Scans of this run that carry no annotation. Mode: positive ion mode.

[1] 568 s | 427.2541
133.055 10
148.080 19
179.001 21
180.985 10
184.977 11
185.000 11
198.966 9
198.993 10
213.007 12
228.979 10
247.020 13
252.875 10
284.758 9
288.946 10
321.865 11
345.809 14
425.273 10
427.250 100

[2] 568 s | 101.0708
98.008 6
101.070 100

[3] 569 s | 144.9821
86.044 11
103.957 14
117.937 7
121.936 9
121.966 100
128.051 17
132.963 5
135.957 12
144.980 81

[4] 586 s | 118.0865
116.027 9
118.087 100

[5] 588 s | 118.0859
116.970 24
117.959 25
117.980 4
118.087 100

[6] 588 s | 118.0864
76.933 5
118.087 100

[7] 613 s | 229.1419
80.946 5
119.977 13
172.095 8
181.971 6
184.866 7
229.142 100

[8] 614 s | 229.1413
123.120 19
143.995 15
156.971 10
186.104 13
186.980 11
189.102 12
190.097 11
211.125 11
229.142 100

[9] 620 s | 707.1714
184.073 21
226.046 4
244.841 4
267.069 5
284.811 5
324.816 5
328.094 4
339.919 4
342.773 5
343.007 6
355.080 4
373.105 5
410.245 4
431.091 4
478.036 4
505.670 5
607.633 4
707.167 100

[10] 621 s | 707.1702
110.037 5
134.991 7
184.074 21
184.889 5
225.036 5
244.852 11
272.780 6
342.776 5
450.303 5
506.671 6
506.717 6
508.661 8
539.790 7
556.624 6
624.963 5
705.460 5
705.488 5
707.171 100

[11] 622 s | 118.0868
116.970 21
117.064 8
117.957 9
118.087 100

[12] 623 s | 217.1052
80.948 22
133.932 7
151.940 7
153.935 7
187.035 9
192.968 5
217.107 100

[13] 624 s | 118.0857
116.972 38
117.099 6
117.963 8
117.979 5
118.054 4
118.086 100

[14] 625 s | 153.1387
143.974 4
153.139 100

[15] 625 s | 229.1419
119.974 13
184.968 6
190.095 6
229.145 100

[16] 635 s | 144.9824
85.040 11
117.957 9
117.983 7
118.958 7
121.966 100
132.068 8
134.959 7
135.967 9
144.985 58

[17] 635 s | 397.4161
114.844 4
125.978 3
158.193 5
159.204 4
186.223 23
186.884 3
187.223 6
196.863 3
235.122 4
242.796 3
260.945 3
297.108 4
330.254 5
350.810 3
354.784 4
369.838 3
373.780 5
397.415 100

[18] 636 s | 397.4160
140.906 6
185.878 4
186.222 9
187.228 11
188.989 4
215.257 3
219.941 7
243.850 4
257.264 5
281.822 4
282.806 6
293.680 5
312.798 4
338.109 4
354.074 4
355.814 5
360.764 4
397.414 100

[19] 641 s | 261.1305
160.092 10
184.888 12
202.160 11
213.099 16
220.856 7
236.897 13
242.123 13
244.059 16
261.130 100

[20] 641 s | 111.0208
88.004 64
96.009 11
97.009 100
98.013 11
99.016 20
100.011 32
106.016 100
109.021 42

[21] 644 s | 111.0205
87.005 6
88.005 21
90.954 4
91.008 8
91.039 6
96.011 6
97.010 100
98.967 10
100.013 34
106.014 66
108.021 9
109.019 54
111.024 7

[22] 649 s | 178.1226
104.991 6
119.047 18
137.917 5
162.090 7
178.125 100

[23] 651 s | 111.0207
88.004 8
97.010 100
98.002 10
106.015 23
107.013 11
109.024 17
111.021 28

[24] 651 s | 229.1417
118.942 8
119.974 8
138.971 4
145.965 6
148.091 11
170.981 4
184.885 15
186.983 5
187.980 8
188.988 8
202.901 4
229.140 100

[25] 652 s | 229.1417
143.997 6
159.964 5
184.888 5
186.984 5
191.103 7
200.116 3
211.121 5
227.259 3
229.138 100

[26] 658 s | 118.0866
97.947 6
118.087 100

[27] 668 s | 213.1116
98.093 17
123.041 10
171.192 14
213.112 100

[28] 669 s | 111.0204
78.999 10
88.004 48
89.004 10
96.014 14
97.010 100
98.010 8
100.011 26
106.014 21
107.014 10
109.019 31

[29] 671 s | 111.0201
77.999 9
78.995 11
84.083 7
88.004 51
91.055 10
93.001 10
97.010 100
98.008 7
100.015 21
104.995 9
105.104 4
106.010 54
109.019 21

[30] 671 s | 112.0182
78.998 9
88.005 48
88.994 6
97.010 100
98.010 30
100.016 12
101.009 9
102.951 5
106.016 40
107.013 14
109.018 35
110.014 7

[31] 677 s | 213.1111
123.013 13
133.081 5
173.100 13
185.100 11
196.096 9
211.102 13
213.112 100

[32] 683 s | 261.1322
170.159 6
184.885 11
196.011 8
203.150 8
219.095 9
220.858 11
230.871 9
240.022 13
259.125 8
261.131 100

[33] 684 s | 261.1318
121.063 10
122.083 13
136.089 8
203.089 8
220.863 13
231.904 10
238.010 14
244.065 10
261.128 100

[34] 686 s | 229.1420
114.961 7
117.959 7
119.976 7
138.914 6
163.968 6
168.073 5
172.093 10
181.968 4
189.113 10
202.005 5
212.235 4
229.142 100

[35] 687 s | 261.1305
80.947 8
161.075 7
184.880 7
207.088 8
207.137 11
209.912 4
210.882 4
220.771 10
228.899 11
261.131 100

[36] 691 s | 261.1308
80.948 7
136.085 6
170.983 4
183.140 7
184.893 5
191.117 9
195.864 11
205.114 16
218.118 7
237.883 10
238.878 8
261.133 100

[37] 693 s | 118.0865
116.969 3
117.962 14
117.980 25
118.086 100

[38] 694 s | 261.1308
104.017 15
125.024 8
131.088 13
147.008 7
147.070 6
158.933 15
184.890 14
202.008 6
203.041 7
228.892 10
236.909 17
237.008 5
240.976 8
245.071 11
259.110 11
261.131 100

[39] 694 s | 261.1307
80.946 7
90.975 11
151.111 7
201.105 6
218.848 5
220.867 7
230.880 6
233.899 13
234.122 11
236.889 8
238.886 6
245.159 7
261.128 100

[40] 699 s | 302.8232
90.961 61
91.056 52
148.084 57
162.910 100
212.232 50
244.076 63
259.889 41
261.116 39
281.967 35
284.185 76
301.081 67
301.116 37
301.136 50

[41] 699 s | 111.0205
78.998 4
84.000 16
88.005 42
97.010 100
98.010 14
100.017 13
106.016 77
109.019 23
111.018 11

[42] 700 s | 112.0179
78.996 5
84.996 12
88.004 61
89.001 42
95.074 8
96.922 5
97.010 100
97.041 6
98.009 57
98.034 6
99.041 6
100.011 28
106.014 52
107.012 15
108.010 9
109.018 15
110.007 15

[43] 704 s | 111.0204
88.003 65
97.009 100
98.006 17
101.002 12
106.016 46
107.012 8
109.019 46

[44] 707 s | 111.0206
78.998 8
88.002 34
92.904 5
97.009 100
97.929 6
98.078 4
98.098 9
99.015 12
100.012 6
106.016 7
109.017 31
111.019 7

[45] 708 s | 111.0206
79.996 27
83.059 22
88.004 99
97.010 100
98.007 28
98.929 30
100.012 42
102.955 16
106.017 53
107.008 25
108.843 12
108.997 28
109.024 31
111.022 31

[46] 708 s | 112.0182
79.001 16
79.986 12
88.005 60
89.001 13
97.010 100
98.008 58
99.003 12
100.013 45
104.949 9
106.015 59
108.996 8
109.020 57

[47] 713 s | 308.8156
80.948 100
82.944 14
140.903 23
142.900 8
163.052 19
172.977 17
182.893 15
184.885 17
242.834 15
242.938 15
243.959 22
271.916 14
289.159 15
307.190 15

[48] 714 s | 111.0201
78.999 23
88.004 18
93.000 19
96.008 10
97.013 76
100.015 51
106.015 100
109.020 90

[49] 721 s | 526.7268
80.946 9
98.920 13
132.990 13
184.893 9
190.903 100
191.896 14
206.899 16
208.916 26
226.952 35
264.267 13
273.066 13
284.984 12
316.847 11
345.833 14
358.830 9
399.006 11
407.126 11
456.841 9

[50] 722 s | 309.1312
80.949 14
90.971 7
118.161 9
140.907 6
171.032 5
184.065 6
240.911 8
242.848 8
256.083 5
307.163 7
307.218 8
309.132 100

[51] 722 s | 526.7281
80.948 19
90.975 12
162.998 19
184.887 27
186.987 12
190.903 100
191.898 11
208.897 19
254.981 12
284.811 11
285.804 12
360.924 13
386.107 12
387.124 12
441.707 17
446.707 12
489.287 10
523.594 14

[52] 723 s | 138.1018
79.023 10
80.946 21
111.006 8
138.103 100

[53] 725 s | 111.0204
89.002 13
96.109 7
97.009 100
100.012 49
106.014 12
109.014 16

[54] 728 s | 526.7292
158.965 14
187.005 11
188.909 14
190.903 100
208.913 10
226.947 21
228.854 12
243.847 10
280.835 11
282.827 12
288.941 10
341.002 11
344.772 14
356.948 9
358.931 11
422.847 9
424.734 11
524.838 10

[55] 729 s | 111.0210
88.003 55
97.009 46
106.014 100
107.014 14
109.017 24

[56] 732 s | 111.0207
88.004 100
97.009 58
98.864 13
100.011 70
109.021 31

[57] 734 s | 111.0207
79.003 21
88.004 11
89.005 31
97.013 100
100.012 21
100.089 22
106.015 26
109.003 30
109.017 44
111.019 11

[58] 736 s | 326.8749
90.976 100
116.970 11
128.945 15
158.963 35
203.877 12
210.886 23
212.837 9
228.897 10
240.877 14
243.885 30
248.997 11
255.902 12
261.901 57
262.894 15
263.882 30
265.897 11
279.901 9
305.685 10

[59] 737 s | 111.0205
88.004 100
97.010 59
98.006 38
100.041 8
106.015 51
111.023 18

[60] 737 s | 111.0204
78.998 26
83.996 26
88.003 47
89.004 38
96.009 28
97.010 10
98.007 43
99.005 23
100.014 100
100.089 19
106.016 58
109.019 24

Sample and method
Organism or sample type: Mus musculus
Instrument: maXis
Study: CalTech murine model autism study
